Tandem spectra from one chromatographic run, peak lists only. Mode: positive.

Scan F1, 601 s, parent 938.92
759.31 12
670.89 10
637.09 10
490.24 11
480.39 9
468.54 9
467.53 38
466.53 100
308.89 9
227.96 9
226.95 18
221.94 13
200.97 11
64.92 13

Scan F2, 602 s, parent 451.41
451.37 100
449.36 6
433.25 7
414.68 10
413.26 6
381.31 12
317.91 10

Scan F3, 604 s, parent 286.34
286.31 70
284.29 100
283.59 7
243.88 5
242.89 5
240.53 7
219.05 5
212.88 6
192.87 5
181.41 5
177.14 5
115.96 6
97.10 7
45.07 7

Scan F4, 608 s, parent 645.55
645.49 100
643.93 13
642.53 14
642.41 11
521.52 10
388.87 10
375.27 12
372.16 12
306.90 13
243.13 13
242.86 15
226.95 18
195.92 13
153.87 12

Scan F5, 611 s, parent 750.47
750.40 3
713.38 5
712.38 20
711.38 39
710.38 44
709.38 100
708.91 2
695.35 3
693.35 4
686.37 3
685.38 3
655.33 2
362.93 2
164.92 3

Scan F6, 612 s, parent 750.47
750.40 5
746.85 4
713.38 4
712.38 22
711.38 66
710.38 72
709.55 4
709.38 100
695.34 3
694.35 4
693.35 5
685.37 4
653.31 3
497.30 3

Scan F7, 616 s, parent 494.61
494.57 100
492.55 14
474.45 4
430.92 4
384.76 4
379.20 4
363.75 4
361.32 4
284.30 4
247.90 4
226.95 22
214.12 4
173.16 4
121.09 4

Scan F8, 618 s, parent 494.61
494.57 100
492.55 11
488.32 3
460.77 4
410.16 3
408.25 3
405.23 3
362.93 14
358.07 3
329.24 3
303.83 3
294.94 5
226.95 15
136.11 3

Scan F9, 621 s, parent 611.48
611.49 10
611.42 100
609.76 5
609.45 4
609.35 5
600.93 5
530.35 7
515.91 4
388.86 6
336.93 7
272.20 4
268.30 5
231.21 5
226.95 4

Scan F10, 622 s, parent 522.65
522.60 100
522.49 6
520.58 3
520.49 4
519.33 2
498.59 2
478.53 3
389.86 3
384.23 2
321.85 2
320.86 7
271.32 3
270.32 5
258.52 2

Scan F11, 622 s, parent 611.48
611.61 3
611.42 100
608.75 3
607.85 3
542.83 5
509.31 4
472.92 4
436.49 3
336.93 3
305.06 3
282.31 3
272.69 4
200.95 3
50.63 3

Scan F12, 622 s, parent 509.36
509.59 100
509.54 13
509.32 73
507.34 14
506.29 10
492.55 10
460.17 13
442.80 11
414.78 11
306.89 12
226.96 11
218.38 15
188.10 12
172.86 12

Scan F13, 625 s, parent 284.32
284.34 5
284.29 100
282.28 5
280.93 4
271.06 4
266.29 4
236.92 5
235.89 5
229.23 4
220.87 4
216.92 4
180.99 5
172.77 5
121.74 4

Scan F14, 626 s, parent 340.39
340.68 6
340.36 100
340.28 4
340.25 4
340.19 5
338.85 4
338.34 13
309.23 5
284.81 6
268.15 5
207.32 5
205.19 4
168.55 5
111.12 4

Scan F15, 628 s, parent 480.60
480.55 100
480.34 3
478.55 2
478.03 2
441.29 3
388.87 2
376.88 2
318.99 2
284.93 2
276.88 3
256.29 2
250.50 2
226.96 2
190.90 2

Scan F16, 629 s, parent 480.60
480.55 100
478.53 2
478.49 2
442.72 2
442.29 5
441.30 2
440.98 2
436.22 3
413.27 2
398.22 2
373.87 2
343.80 2
314.20 2
229.27 2

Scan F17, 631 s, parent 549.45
549.52 13
549.39 48
547.84 7
547.50 66
547.36 8
547.29 7
483.19 7
320.87 7
265.90 7
223.10 8
213.01 7
160.95 9
142.94 100
88.08 7

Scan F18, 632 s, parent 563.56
563.50 100
563.44 1
563.35 1
532.33 1
525.31 1
525.25 1
520.58 1
430.91 2
362.93 2
332.33 1
300.31 1
294.94 1
226.95 2
158.96 1

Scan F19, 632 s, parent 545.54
545.49 49
545.41 29
543.62 31
543.39 52
503.33 29
485.42 29
253.87 32
211.24 39
177.08 31
160.96 34
151.16 35
142.94 100
138.14 28
136.12 33

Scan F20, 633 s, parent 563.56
563.88 1
563.50 100
561.40 1
547.52 1
449.15 1
430.91 4
399.81 1
362.93 2
331.94 1
294.94 1
226.95 2
158.97 2
144.99 1

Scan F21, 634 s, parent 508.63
508.58 100
508.55 31
492.54 8
461.17 9
441.30 8
439.14 9
371.16 12
347.81 8
284.33 7
254.29 8
242.28 7
226.95 13
188.10 8
147.13 7

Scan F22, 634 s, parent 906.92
894.56 21
862.53 14
838.83 13
702.87 18
634.87 22
566.89 13
498.91 12
430.92 26
362.93 12
350.30 24
226.95 100
158.96 19
83.48 10
63.01 11

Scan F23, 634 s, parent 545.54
545.86 15
545.49 51
545.36 38
543.38 26
510.33 24
507.52 20
457.49 23
273.15 19
184.92 15
184.89 16
142.94 100
139.15 18
135.12 21
102.85 15

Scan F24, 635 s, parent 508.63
508.83 5
508.58 100
492.54 7
476.81 5
422.22 5
371.16 11
362.94 5
293.95 5
292.23 5
288.98 5
284.30 5
182.06 5
153.13 5
58.18 5

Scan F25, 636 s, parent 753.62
753.55 87
751.53 36
750.65 19
749.51 14
713.38 16
712.38 41
711.38 47
710.39 83
709.38 100
695.35 13
685.37 16
226.96 13
164.92 20
158.96 14

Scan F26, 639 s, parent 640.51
640.52 6
640.44 100
638.59 4
638.47 4
637.97 4
637.37 5
611.42 6
544.38 4
507.14 6
409.85 4
273.19 3
272.19 4
256.95 3
226.95 14

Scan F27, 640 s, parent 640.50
640.76 3
640.58 4
640.44 100
637.96 4
637.38 3
629.45 2
611.44 3
575.80 3
446.31 2
313.25 3
278.18 3
272.20 3
261.89 3
226.95 4

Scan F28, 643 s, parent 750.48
750.52 7
712.38 28
711.38 32
710.38 44
709.38 100
695.35 9
693.35 10
685.37 20
639.40 6
235.13 6
232.91 11
226.95 13
164.92 13
142.94 6

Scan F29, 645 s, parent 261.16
261.13 100
259.28 11
259.11 5
259.08 6
225.73 6
190.98 6
188.98 5
178.98 6
173.41 5
168.75 9
145.66 5
111.08 9
87.86 8
51.60 5

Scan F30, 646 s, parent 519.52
519.82 15
519.53 18
519.47 100
519.36 26
517.55 17
517.45 16
517.36 20
516.39 17
516.36 28
443.60 17
406.74 16
270.31 23
188.99 23
168.06 19

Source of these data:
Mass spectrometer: maXis
Sample: run type: blank; method: LC-ESI-qToF MS/MS, maXis
Project: Cyanobacteria
